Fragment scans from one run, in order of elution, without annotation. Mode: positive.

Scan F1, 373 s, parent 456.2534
#Product m/z,Int.
110.0665,100.00
120.0806,20.86
282.1716,18.32
299.1720,45.04
322.1940,30.03
379.1898,23.16
388.2281,15.77
396.2106,19.85
409.0028,17.30
421.2518,60.79

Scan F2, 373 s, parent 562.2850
#Product m/z,Int.
137.0695,29.54
282.9572,42.43
302.0173,26.51
324.0116,46.97
336.1487,42.43
346.0078,36.35
482.2590,100.00
503.2943,43.95
547.3277,27.27
548.3303,46.97

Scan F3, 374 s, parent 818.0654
#Product m/z,Int.
293.0826,98.63
312.1475,100.00
313.1468,56.15
346.1402,54.79
386.1686,61.62
393.1303,56.15
415.1483,67.14
475.2149,64.40
520.7186,86.28
723.9949,57.52

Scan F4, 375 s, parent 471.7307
#Product m/z,Int.
110.0688,100.00
111.0862,7.35
130.0677,8.22
132.0993,14.27
288.1179,4.86
296.1436,14.38
306.1113,8.92
324.1462,20.10
325.1420,4.38
453.1742,11.68

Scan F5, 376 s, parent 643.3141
#Product m/z,Int.
110.0677,100.00
116.0664,36.08
120.0769,52.64
129.1015,27.15
293.1222,37.08
305.1588,22.18
346.0024,79.15
401.2122,31.45
514.2806,46.36
583.2571,18.87

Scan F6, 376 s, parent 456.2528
#Product m/z,Int.
110.0686,100.00
117.0636,12.71
120.0779,19.17
280.1548,15.56
322.1815,30.18
329.2027,11.38
355.7375,12.71
375.1656,14.42
396.2104,14.04
421.2571,25.24

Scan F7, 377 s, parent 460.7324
#Product m/z,Int.
110.0680,48.54
113.0772,29.25
129.1032,31.01
263.1319,84.81
302.0216,86.57
316.1904,32.74
345.9965,81.30
347.0149,53.81
391.1567,100.00
396.2514,29.83

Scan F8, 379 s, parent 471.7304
#Product m/z,Int.
110.0687,100.00
130.0608,3.97
132.0925,6.00
296.1475,11.01
324.1404,28.30
325.1479,9.72
349.1452,4.03
435.1719,7.14
453.1774,10.55
454.1884,6.98

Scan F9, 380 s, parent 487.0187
#Product m/z,Int.
110.0683,100.00
111.0695,8.67
129.1002,11.97
131.0788,9.77
260.1903,12.72
338.1899,17.20
375.2177,12.31
380.1371,10.52
451.2588,10.52
452.2830,9.70

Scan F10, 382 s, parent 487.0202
#Product m/z,Int.
110.0688,100.00
113.0643,18.58
129.1035,25.37
131.0762,24.02
260.1853,13.57
304.1272,15.91
320.1750,14.90
338.1761,26.25
375.2198,29.93
409.2188,16.36

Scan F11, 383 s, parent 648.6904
#Product m/z,Int.
110.0698,81.84
112.0801,19.19
113.0675,17.35
129.0995,42.24
260.1956,19.80
307.1066,100.00
328.6968,37.35
341.1258,17.96
346.0067,40.21
609.3224,18.77

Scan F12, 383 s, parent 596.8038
#Product m/z,Int.
105.0619,30.66
110.0662,66.06
129.1033,62.40
266.1368,47.07
328.7177,68.60
338.1723,34.30
377.2124,30.30
397.7423,32.13
531.2661,100.00
532.2668,35.03

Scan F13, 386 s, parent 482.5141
#Product m/z,Int.
110.0662,100.00
122.0202,54.54
145.0586,48.49
269.1127,46.46
294.9447,44.43
318.0498,48.49
325.1299,45.46
326.1249,50.49
340.1641,46.46
401.0479,55.57

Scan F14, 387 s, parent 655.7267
#Product m/z,Int.
110.0686,100.00
127.0787,24.44
129.1018,33.72
263.1328,35.40
293.0956,35.40
328.7020,28.10
346.0082,23.60
371.1812,21.35
464.2238,33.15
540.2393,32.59

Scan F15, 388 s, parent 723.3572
#Product m/z,Int.
110.0713,100.00
120.0765,50.98
266.1406,22.90
346.0066,31.62
350.1429,32.25
354.1242,22.25
367.2264,73.54
395.2192,49.02
592.2835,31.62
690.9994,60.64

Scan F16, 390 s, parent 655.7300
#Product m/z,Int.
93.0435,31.03
110.0682,100.00
129.0996,32.57
293.0919,72.02
315.0832,31.42
421.6974,21.07
427.1822,26.44
457.2324,27.20
577.7667,21.84
592.2885,20.31

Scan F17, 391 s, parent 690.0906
#Product m/z,Int.
110.0682,100.00
120.0722,24.17
129.1024,39.01
322.1879,24.45
580.2817,84.62
581.2749,32.69
603.0326,31.05
647.0284,69.24
679.3186,38.18
680.3376,28.03

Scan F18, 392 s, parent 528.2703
#Product m/z,Int.
110.0723,100.00
132.0948,18.73
279.1319,17.81
302.0266,14.16
341.1797,18.73
346.0138,22.38
397.2056,18.95
399.6858,14.84
407.6813,12.56
437.2286,17.58

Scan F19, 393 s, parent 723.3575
#Product m/z,Int.
110.0641,91.60
302.0002,77.88
303.0180,55.71
376.2198,51.90
395.2196,100.00
427.2373,50.39
591.5953,71.00
647.0276,52.69
691.0153,67.92
692.0206,57.28

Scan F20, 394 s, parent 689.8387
#Product m/z,Int.
110.0663,100.00
127.0481,20.83
129.0916,34.50
322.1781,26.88
497.2494,23.21
497.7498,21.94
506.2468,26.39
550.2960,24.17
580.2719,66.60
581.2776,21.46

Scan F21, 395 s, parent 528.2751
#Product m/z,Int.
110.0714,100.00
131.0811,7.75
132.0986,11.17
306.1147,12.22
324.1397,12.09
346.0140,10.77
385.1711,9.72
392.1943,12.61
437.2268,17.21
442.2286,8.67

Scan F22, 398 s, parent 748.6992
#Product m/z,Int.
110.0684,57.03
120.0724,30.93
346.0128,100.00
391.1682,52.59
392.2001,26.10
527.2673,23.69
538.2621,27.32
647.0192,32.52
684.4026,43.77
746.2950,27.71

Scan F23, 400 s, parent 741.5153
#Product m/z,Int.
110.0726,45.41
115.0838,27.17
120.0788,100.00
338.1931,22.40
375.1625,36.84
451.2719,34.77
538.2906,73.34
539.2927,37.57
685.3635,65.38
686.3677,24.96

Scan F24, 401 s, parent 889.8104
#Product m/z,Int.
110.0660,37.40
129.1034,35.77
278.0979,37.40
301.1136,42.29
334.1634,49.58
398.1539,33.33
464.1767,40.65
487.2372,36.60
740.0044,34.16
819.6524,100.00

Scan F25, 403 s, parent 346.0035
#Product m/z,Int.
95.0561,17.04
97.0698,40.87
99.0823,15.09
111.0893,38.92
112.0977,85.21
113.1012,20.36
120.0786,16.89
258.0321,23.54
302.0180,100.00
303.0192,38.31

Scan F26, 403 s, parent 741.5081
#Product m/z,Int.
102.0498,28.83
110.0684,47.34
120.0784,97.61
129.1016,28.47
338.1805,25.85
343.1865,44.95
343.6819,23.61
538.2895,100.00
685.3499,53.37
686.3586,35.47

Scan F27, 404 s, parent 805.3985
#Product m/z,Int.
104.0548,31.71
121.0727,26.88
315.0746,24.23
450.8328,21.58
536.2142,19.82
674.3162,21.58
691.0130,35.69
692.0139,26.88
695.0822,19.82
805.4040,100.00

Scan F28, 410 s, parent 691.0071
#Product m/z,Int.
339.1189,30.40
345.9918,26.37
347.0111,30.03
382.2359,29.30
385.1224,26.00
414.2007,18.68
551.3032,19.04
585.0231,19.78
603.0074,55.66
647.0174,100.00

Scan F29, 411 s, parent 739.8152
#Product m/z,Int.
110.0696,100.00
120.0783,85.79
129.1018,25.73
136.0793,29.93
272.1513,21.95
293.0914,34.38
343.1849,35.91
453.2680,23.28
538.2920,46.34
686.3723,37.26

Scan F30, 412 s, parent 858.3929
#Product m/z,Int.
110.0637,100.00
115.0916,75.00
120.0717,89.11
121.0867,70.65
283.1322,67.38
295.1628,97.80
382.1780,65.23
579.2068,56.54
695.2903,68.46
819.1823,60.89

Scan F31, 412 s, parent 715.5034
#Product m/z,Int.
102.0515,13.06
103.0518,20.31
104.0514,10.74
110.0679,74.66
120.0789,100.00
284.0941,12.94
295.1596,16.69
297.1437,11.13
325.1890,16.17
363.1753,12.94

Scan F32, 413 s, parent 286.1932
#Product m/z,Int.
125.0933,8.97
241.9279,10.55
283.7766,5.01
286.1943,100.00

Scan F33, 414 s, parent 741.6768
#Product m/z,Int.
102.0528,32.10
110.0735,45.92
120.0786,100.00
129.0990,92.29
136.0789,42.68
272.1569,59.33
302.0103,39.84
330.1413,34.96
373.2081,52.83
685.3470,36.60

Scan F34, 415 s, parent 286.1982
#Product m/z,Int.
86.0339,18.05
97.0931,11.55
217.1916,6.50
227.1497,5.78
258.0537,16.25
286.2004,100.00

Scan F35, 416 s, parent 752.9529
#Product m/z,Int.
110.0788,17.65
120.0767,100.00
121.0879,12.99
293.0915,22.06
295.1646,60.55
326.1911,13.23
346.0044,15.93
382.1705,23.03
415.2527,12.26
463.2200,13.48

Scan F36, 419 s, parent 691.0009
#Product m/z,Int.
120.0743,51.46
302.0141,42.60
346.0153,41.43
347.0266,63.92
403.1898,37.28
464.2275,41.43
603.0264,44.38
645.0233,40.82
647.0223,100.00
648.0167,47.92

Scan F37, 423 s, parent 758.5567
#Product m/z,Int.
120.0726,16.85
271.1003,11.02
315.0779,14.14
319.9258,11.43
328.1406,10.81
359.0072,10.81
641.3154,9.98
668.5446,11.43
707.3754,13.31
758.5525,100.00

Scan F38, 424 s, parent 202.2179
#Product m/z,Int.
100.1058,100.00
142.1484,70.41
143.1561,20.43
154.9832,9.68

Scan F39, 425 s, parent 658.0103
#Product m/z,Int.
120.0754,23.28
129.0970,22.77
160.0568,13.55
178.9905,12.79
315.0784,100.00
316.1642,23.54
428.1888,12.79
515.4439,15.09
560.0930,13.29
594.2774,13.05

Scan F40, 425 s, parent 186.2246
#Product m/z,Int.
128.1392,7.98
130.1572,100.00
131.1609,14.94
186.2224,23.91

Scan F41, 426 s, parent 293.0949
#Product m/z,Int.
88.0432,14.25
101.0405,19.58
102.0510,27.00
114.0571,77.15
132.0680,96.73
142.0448,12.46
146.0447,13.06
160.0620,100.00
163.9752,12.76
293.0987,88.43

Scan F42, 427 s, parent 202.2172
#Product m/z,Int.
92.8800,3.23
99.0861,9.25
100.1071,93.55
128.1504,11.61
142.1552,100.00
143.0426,4.09
143.1558,5.16
144.1597,7.53

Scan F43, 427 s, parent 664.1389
#Product m/z,Int.
102.0489,70.51
110.0674,100.00
121.0763,53.66
141.1481,50.54
308.1772,53.66
323.9974,52.64
385.2186,70.51
502.2655,53.66
506.2987,56.84
572.3100,100.00

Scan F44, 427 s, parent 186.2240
#Product m/z,Int.
128.1429,4.65
130.1566,100.00
131.1615,11.94
186.2217,25.93

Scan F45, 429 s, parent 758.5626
#Product m/z,Int.
141.0989,5.24
184.0802,6.73
315.0729,29.57
317.0475,4.75
324.8807,4.85
368.9836,4.75
486.2618,5.54
514.2820,6.13
756.5406,5.74
758.5577,100.00

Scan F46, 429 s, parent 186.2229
#Product m/z,Int.
86.0891,3.08
128.1476,10.99
130.1573,100.00
131.1556,13.16
132.1608,3.74

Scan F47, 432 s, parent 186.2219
#Product m/z,Int.
130.1584,100.00
131.1622,11.96
186.2231,39.31

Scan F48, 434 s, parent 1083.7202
#Product m/z,Int.
129.0979,30.57
298.1244,74.80
314.1727,34.03
316.1295,100.00
411.2021,77.49
423.2288,34.42
473.2653,66.94
551.3102,36.91
678.8348,47.31
1083.7046,67.14

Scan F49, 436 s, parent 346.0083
#Product m/z,Int.
95.0659,7.62
96.0588,10.28
97.0674,22.20
111.0942,13.04
112.0969,57.81
160.0038,5.30
258.0199,24.54
302.0190,100.00
303.0096,15.25
344.1535,5.30

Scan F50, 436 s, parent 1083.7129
#Product m/z,Int.
110.0720,26.73
120.0798,83.45
129.0981,41.89
298.1178,63.38
314.1669,27.66
316.1372,100.00
385.2403,26.90
401.2149,27.98
461.2379,32.91
473.2586,47.92

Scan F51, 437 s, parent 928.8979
#Product m/z,Int.
104.0475,41.99
110.0634,54.00
120.0730,43.33
284.2018,39.99
293.0995,100.00
344.1978,38.67
473.2497,44.68
601.3011,43.33
656.5788,45.34
876.4754,42.68

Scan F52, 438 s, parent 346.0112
#Product m/z,Int.
97.0724,25.42
97.9608,10.08
99.0863,12.56
111.0926,17.83
112.0952,100.00
113.0997,12.71
116.9734,9.92
258.0303,8.68
302.0181,91.80
303.0181,30.40

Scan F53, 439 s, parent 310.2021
#Product m/z,Int.
276.1885,100.00

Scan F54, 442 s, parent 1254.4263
#Product m/z,Int.
103.0484,19.91
110.0680,57.91
120.0769,100.00
129.1018,59.33
136.0743,68.95
293.0989,31.35
677.8508,19.49
1211.0571,19.63
1245.6045,19.91
1250.4858,24.44

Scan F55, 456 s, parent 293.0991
#Product m/z,Int.
92.9400,9.36
100.0347,13.71
114.0548,55.86
115.9560,26.76
116.0627,13.71
132.0594,94.97
133.0651,17.72
160.0555,100.00
263.9424,10.37
293.0965,59.18

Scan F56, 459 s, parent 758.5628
#Product m/z,Int.
104.1030,3.96
124.9924,7.64
184.0803,2.32
223.1631,2.04
313.2866,2.04
315.0704,3.38
346.0097,2.76
660.0664,2.62
754.4235,2.22
758.5706,100.00

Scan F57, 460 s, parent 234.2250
#Product m/z,Int.
102.0505,68.80
106.0706,53.42
110.1012,22.22
120.0773,60.84
121.0877,33.33
134.0884,100.00
135.0903,24.34
136.0618,24.34
148.1134,95.75
149.1150,33.86

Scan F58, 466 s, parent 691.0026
#Product m/z,Int.
110.0685,36.96
307.1452,37.57
313.2339,33.33
346.0043,37.57
347.0151,36.35
350.1888,33.33
600.0253,30.91
603.0286,88.48
645.0262,41.21
647.0175,100.00

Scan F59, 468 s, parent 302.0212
#Product m/z,Int.
105.0707,32.30
124.1199,34.62
129.0645,30.00
256.1147,64.60
262.1093,53.86
267.1088,36.91
269.1307,42.31
281.1214,30.76
285.1207,100.00
300.2284,39.23

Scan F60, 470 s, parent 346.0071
#Product m/z,Int.
97.0717,18.96
100.9303,8.72
111.0886,36.84
112.0985,79.35
116.9822,11.47
258.0139,13.15
259.0208,10.86
286.9919,10.86
302.0198,100.00
303.0209,13.92

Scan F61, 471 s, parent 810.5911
#Product m/z,Int.
102.0568,41.43
110.0762,57.76
120.0851,58.15
268.1295,30.96
276.1797,27.20
346.0061,58.59
390.1848,27.61
414.2062,31.37
479.2969,25.95
810.5890,100.00

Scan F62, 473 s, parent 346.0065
#Product m/z,Int.
95.0719,12.88
97.0748,38.23
98.0783,29.37
99.0842,21.33
111.0931,13.68
112.0997,100.00
258.0248,20.52
299.1652,12.27
302.0144,97.80
303.0205,13.07

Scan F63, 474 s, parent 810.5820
#Product m/z,Int.
95.0759,19.35
110.0645,100.00
120.0781,54.10
129.1037,40.99
130.0567,39.01
346.0281,38.35
426.1952,25.59
560.2863,19.35
627.2957,32.79
717.1526,21.31

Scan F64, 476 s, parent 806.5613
#Product m/z,Int.
111.0600,24.30
136.0748,32.06
299.1803,23.75
410.2441,28.17
467.2902,23.75
473.7454,23.21
499.1741,24.30
526.1711,30.40
668.1211,23.75
806.5518,100.00

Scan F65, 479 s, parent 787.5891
#Product m/z,Int.
113.1037,7.62
120.0719,7.62
356.2021,10.27
368.1452,8.11
388.1979,8.94
470.2615,7.95
577.4744,8.94
627.3508,7.95
776.0900,8.44
787.5974,100.00

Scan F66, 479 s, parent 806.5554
#Product m/z,Int.
110.0729,53.42
116.0098,24.87
120.0722,29.10
122.0744,24.34
274.1049,25.39
440.1990,25.93
473.9774,24.34
480.9380,27.51
664.4428,25.93
806.5646,100.00

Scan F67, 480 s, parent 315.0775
#Product m/z,Int.
102.0486,8.06
103.0468,8.45
105.0030,7.46
117.0504,14.34
155.1874,7.66
258.0280,7.86
280.0817,6.88
288.0016,6.48
313.1900,7.46
315.0811,100.00

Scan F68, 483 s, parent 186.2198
#Product m/z,Int.
97.9854,3.01
128.1411,9.29
130.1599,100.00
132.1596,13.11
138.0636,3.55
177.8333,10.93
186.2222,64.21

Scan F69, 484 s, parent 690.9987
#Product m/z,Int.
103.0513,57.50
112.0920,73.74
120.0743,53.75
125.0100,59.99
128.1027,56.24
172.0218,56.24
322.0014,66.24
346.0091,93.73
603.0295,100.00
648.0322,67.46

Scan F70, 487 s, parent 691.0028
#Product m/z,Int.
124.9948,89.40
217.0536,33.79
344.2685,57.75
346.0026,94.34
347.0161,79.56
442.3206,31.68
603.0654,30.99
645.0273,42.94
647.0043,100.00
648.0078,45.06

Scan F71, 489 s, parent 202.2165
#Product m/z,Int.
100.1051,100.00
142.1526,95.51
153.0918,9.70
169.0865,14.93
176.1528,7.46

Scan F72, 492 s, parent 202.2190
#Product m/z,Int.
100.1108,61.23
100.9337,3.58
104.5256,5.54
106.6204,4.24
142.1573,100.00
142.5371,5.86

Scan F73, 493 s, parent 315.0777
#Product m/z,Int.
123.1313,63.41
167.0273,73.18
257.0787,85.37
280.1143,90.23
281.1614,58.55
298.8283,100.00
310.9762,46.36

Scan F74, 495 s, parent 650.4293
#Product m/z,Int.
98.9957,4.24
124.9949,8.89
299.1219,4.24
308.2648,4.74
366.9672,5.13
390.9713,4.54
548.0538,4.24
583.3160,4.15
590.9592,4.34
650.4321,100.00

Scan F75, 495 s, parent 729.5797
#Product m/z,Int.
124.9970,13.64
325.0746,18.18
346.0064,41.92
589.5356,18.95
647.0200,20.20
667.4128,16.16
669.0231,21.97
670.9996,18.18
712.9816,31.57
729.5806,100.00

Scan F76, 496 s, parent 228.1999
#Product m/z,Int.
91.0512,47.61
95.0792,100.00
96.0823,20.24
109.0963,33.74
110.0988,9.12
112.0817,15.48
113.9982,5.55
133.8371,7.93
175.1771,7.14

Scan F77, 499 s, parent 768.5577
#Product m/z,Int.
117.0656,11.72
184.0702,9.41
310.3044,9.84
385.9585,13.75
625.5148,12.01
627.5269,100.00
628.5280,47.75
629.5618,10.85
766.5709,9.99
768.5613,62.21

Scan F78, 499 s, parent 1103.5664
#Product m/z,Int.
184.0828,13.20
315.0765,19.21
529.0698,77.29
758.5604,100.00
759.5782,60.21
760.5673,56.69
761.5981,17.36
810.5928,23.61
812.5940,13.89
1103.5585,74.76

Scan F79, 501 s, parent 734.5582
#Product m/z,Int.
275.0413,10.68
346.0047,30.92
361.2784,9.16
462.0300,14.50
478.2808,8.40
559.4703,8.40
619.4002,9.92
646.9806,16.60
731.5865,12.59
732.5442,100.00

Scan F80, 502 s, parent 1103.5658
#Product m/z,Int.
184.0750,37.94
529.0721,60.50
704.5533,21.66
758.5692,100.00
759.5887,23.89
760.5772,39.06
761.5620,21.20
780.5261,19.20
810.5803,25.22
1103.5754,63.62

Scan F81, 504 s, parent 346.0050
#Product m/z,Int.
95.0579,5.43
97.0711,28.39
101.9581,5.64
112.0997,26.07
130.0755,5.32
133.9808,9.79
258.0292,12.66
302.0201,100.00
303.0241,17.76
344.2817,5.32

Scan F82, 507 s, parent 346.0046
#Product m/z,Int.
97.0725,10.76
98.0745,8.72
99.0851,7.93
111.0871,22.77
112.0986,50.05
258.0279,22.42
302.0141,100.00
313.2287,8.15
344.2770,25.15
346.0050,15.86

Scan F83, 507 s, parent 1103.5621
#Product m/z,Int.
184.0733,43.48
293.0960,16.78
529.0811,52.73
530.0605,15.41
758.5584,100.00
759.5746,52.25
760.5889,30.81
761.6064,14.38
810.6006,17.13
1103.5762,51.56

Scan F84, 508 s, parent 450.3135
#Product m/z,Int.
107.0833,5.03
119.0863,3.85
321.2622,3.77
339.2681,14.65
340.2616,3.49
414.3000,100.00
415.3015,23.56
416.2866,7.20
432.3290,3.94

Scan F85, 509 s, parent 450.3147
#Product m/z,Int.
105.0689,5.55
107.0816,6.79
119.0777,3.24
321.2604,8.95
339.2612,21.50
340.2654,4.38
414.2989,100.00
415.2962,31.62
416.3042,4.79
432.3051,7.20

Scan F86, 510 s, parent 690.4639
#Product m/z,Int.
184.0904,3.55
271.1292,2.96
293.1044,2.81
346.0064,10.65
346.2628,2.88
575.5026,3.18
603.0107,4.51
647.0250,7.10
688.4872,3.63
690.4625,100.00

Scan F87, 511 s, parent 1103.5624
#Product m/z,Int.
529.0768,84.33
530.0814,31.76
722.4678,22.14
758.5678,100.00
759.5593,66.21
760.5994,38.48
761.6008,22.81
780.5497,37.13
810.5957,21.47
1103.5709,99.76

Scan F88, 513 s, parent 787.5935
#Product m/z,Int.
98.9784,1.94
124.9996,4.63
184.0676,3.16
399.2266,1.74
425.1434,1.66
617.1588,1.66
653.3829,1.66
691.0007,1.66
717.2885,1.66
787.5984,100.00

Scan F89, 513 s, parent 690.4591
#Product m/z,Int.
98.9826,6.62
124.9941,7.15
324.0078,7.04
348.1405,5.36
367.9814,7.89
585.0256,5.89
603.0289,5.36
647.0264,10.52
688.4177,10.20
690.4607,100.00

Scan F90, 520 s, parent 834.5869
#Product m/z,Int.
98.9772,21.06
263.2238,20.64
349.1198,15.78
417.3060,17.81
506.3800,14.98
552.3509,19.84
575.4948,100.00
576.5027,24.29
577.5001,30.37
578.5269,31.98

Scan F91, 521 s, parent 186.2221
#Product m/z,Int.
86.0789,3.49
115.0416,11.11
130.1552,100.00
131.1554,25.71
138.1004,3.17
172.8401,6.35
186.2194,52.39

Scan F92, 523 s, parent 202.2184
#Product m/z,Int.
100.1059,19.58
128.1495,11.90
142.1544,100.00
143.1545,10.58
143.8225,4.50
146.1643,9.52

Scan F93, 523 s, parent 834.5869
#Product m/z,Int.
104.1133,50.00
129.1053,48.19
393.0204,38.18
559.4052,46.36
575.5146,61.82
575.6244,52.73
576.5139,49.10
593.2325,41.82
756.9275,40.92
834.5831,100.00

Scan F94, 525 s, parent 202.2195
#Product m/z,Int.
100.0180,4.93
100.1109,43.51
107.0442,13.90
116.9531,9.42
142.1509,100.00
143.1563,34.99

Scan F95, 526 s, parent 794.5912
#Product m/z,Int.
105.0736,21.75
149.0296,12.99
259.0511,12.99
366.3027,12.34
437.3370,15.59
653.5251,53.22
654.5645,35.40
762.8709,11.69
780.5242,24.67
794.5949,100.00

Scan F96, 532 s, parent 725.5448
#Product m/z,Int.
93.0585,39.02
105.0645,48.78
124.9908,55.27
350.9261,43.91
360.2911,39.84
361.2687,45.53
459.1194,60.16
646.9920,56.91
666.4692,100.00
667.4944,65.05

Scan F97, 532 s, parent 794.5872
#Product m/z,Int.
387.2780,40.00
438.2019,47.21
653.5322,100.00
654.5582,76.04
655.5756,40.00
697.5425,36.01
737.4584,47.21
778.4565,36.81
782.5928,48.02
786.6084,50.40

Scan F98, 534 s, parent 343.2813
#Product m/z,Int.
97.0750,26.86
109.0967,27.42
112.0988,100.00
116.9893,23.43
124.9720,25.71
156.0867,23.43
289.2095,26.86
301.1671,22.85
302.0145,93.70
325.2609,73.73

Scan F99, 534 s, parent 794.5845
#Product m/z,Int.
608.0092,20.91
653.5402,47.27
654.5460,22.73
655.5218,33.64
737.4446,34.55
738.4529,28.64
758.5526,45.00
759.5816,20.91
780.5383,21.36
794.5828,100.00

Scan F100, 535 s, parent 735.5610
#Product m/z,Int.
124.9989,42.29
184.0768,16.05
403.1219,7.65
448.8996,7.50
496.3479,11.10
718.9127,7.50
732.5484,54.42
732.8257,9.90
733.5710,100.00
733.8684,7.50

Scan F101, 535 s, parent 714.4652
#Product m/z,Int.
124.9994,7.07
184.0806,5.78
367.9684,5.14
575.4922,15.73
576.5057,5.14
577.5289,20.78
653.3683,4.61
668.9928,6.43
687.2789,5.67
714.4659,100.00

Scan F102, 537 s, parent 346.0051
#Product m/z,Int.
95.0580,13.48
97.0728,23.83
112.0956,100.00
114.0724,11.66
258.0229,28.76
259.0276,20.73
299.0741,11.14
302.0170,68.41
303.0144,50.78
326.2625,18.40

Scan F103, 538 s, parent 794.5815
#Product m/z,Int.
124.9996,23.93
186.9678,16.61
519.3800,14.95
653.5475,57.13
654.5719,53.47
654.6938,22.25
760.5721,24.26
782.5654,25.24
786.5897,20.26
794.5924,100.00

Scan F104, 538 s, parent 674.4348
#Product m/z,Int.
111.0748,5.31
124.9976,10.49
345.9916,5.06
389.9697,5.18
418.2116,4.94
427.9736,5.43
536.4244,10.74
657.2419,5.31
672.4180,7.04
674.4393,100.00

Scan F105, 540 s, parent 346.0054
#Product m/z,Int.
95.0616,19.70
97.0716,14.69
111.0866,18.70
112.1032,31.71
128.9411,7.85
258.0126,14.18
295.9237,7.85
302.0162,100.00
304.0112,8.01
319.9124,8.35

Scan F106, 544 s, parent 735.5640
#Product m/z,Int.
86.0924,4.31
104.1043,22.16
124.9978,4.31
184.0710,14.20
399.8229,4.49
535.2715,4.86
732.5485,58.35
733.5791,42.49
733.9047,5.04
735.5684,100.00

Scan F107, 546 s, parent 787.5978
#Product m/z,Int.
98.9783,2.20
104.1075,1.81
124.9977,5.04
181.0484,1.01
184.0738,6.26
185.0707,1.96
185.1341,0.91
496.3380,0.91
506.3326,0.97
787.6039,100.00

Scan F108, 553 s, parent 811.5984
#Product m/z,Int.
98.9770,3.08
104.1012,7.77
124.9963,15.84
184.0725,12.54
520.3267,2.85
528.3369,4.54
672.5878,2.92
691.3470,2.92
794.7587,3.08
811.5920,100.00

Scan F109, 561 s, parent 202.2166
#Product m/z,Int.
99.9952,8.26
100.0472,6.20
100.1110,100.00
101.1091,17.36
142.1561,68.99

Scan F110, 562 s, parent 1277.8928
#Product m/z,Int.
104.1050,18.81
184.0758,11.75
502.3303,8.04
520.3369,100.00
521.3430,31.86
758.5671,53.86
759.5696,23.74
760.5740,26.71
761.5797,7.75
1277.9006,41.48

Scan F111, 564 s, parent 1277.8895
#Product m/z,Int.
104.1045,17.27
184.0779,12.02
520.3378,100.00
521.3395,27.10
522.3445,4.72
758.5654,52.29
759.5693,25.37
760.5809,23.03
761.5911,9.46
1277.8920,41.28

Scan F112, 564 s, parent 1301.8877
#Product m/z,Int.
104.1037,14.06
184.0769,12.30
520.3369,100.00
521.3420,26.51
544.3379,9.59
782.5643,49.07
783.5667,28.32
784.5765,10.16
786.5930,13.48
1301.9009,34.59

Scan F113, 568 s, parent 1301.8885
#Product m/z,Int.
104.1051,19.56
184.0730,7.97
520.3382,100.00
521.3401,28.27
544.3355,8.25
782.5661,62.89
783.5700,31.13
784.5758,8.60
786.6054,13.31
1301.8939,37.77

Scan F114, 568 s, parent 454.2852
#Product m/z,Int.
98.9781,5.53
100.9824,3.58
104.1040,19.04
282.2764,13.75
313.2739,100.00
314.2794,23.75
315.3090,3.34
393.2414,6.67
434.2430,3.74
452.2298,17.65

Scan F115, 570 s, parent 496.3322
#Product m/z,Int.
98.9775,19.35
99.9876,3.67
104.1026,16.50
124.9968,85.45
184.0732,22.63
437.3774,3.29
478.3284,13.66
479.3192,8.53
494.3155,11.69
496.3337,100.00

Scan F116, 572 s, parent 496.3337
#Product m/z,Int.
98.9799,30.62
104.1029,23.13
124.9975,100.00
184.0755,19.29
185.0799,3.33
313.2672,5.53
478.3318,19.90
479.3337,4.64
496.3365,97.17

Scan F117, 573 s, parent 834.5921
#Product m/z,Int.
97.0017,10.71
493.4883,14.54
520.3101,10.21
559.4296,10.46
575.4971,19.90
576.4960,35.72
577.5174,33.67
704.5991,10.97
776.8296,9.95
834.5823,100.00

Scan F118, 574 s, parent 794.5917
#Product m/z,Int.
104.1014,9.91
124.9992,8.33
263.2605,5.87
403.1501,5.63
653.5595,19.21
654.5649,11.14
737.4316,8.33
738.4774,6.98
782.5768,8.57
794.6007,100.00

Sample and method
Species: Homo sapiens
Instrument: micrOTOF-Q II
Data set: Study on the metabolomics and lipidomics approach of cells infected by SARS-CoV-2 virus
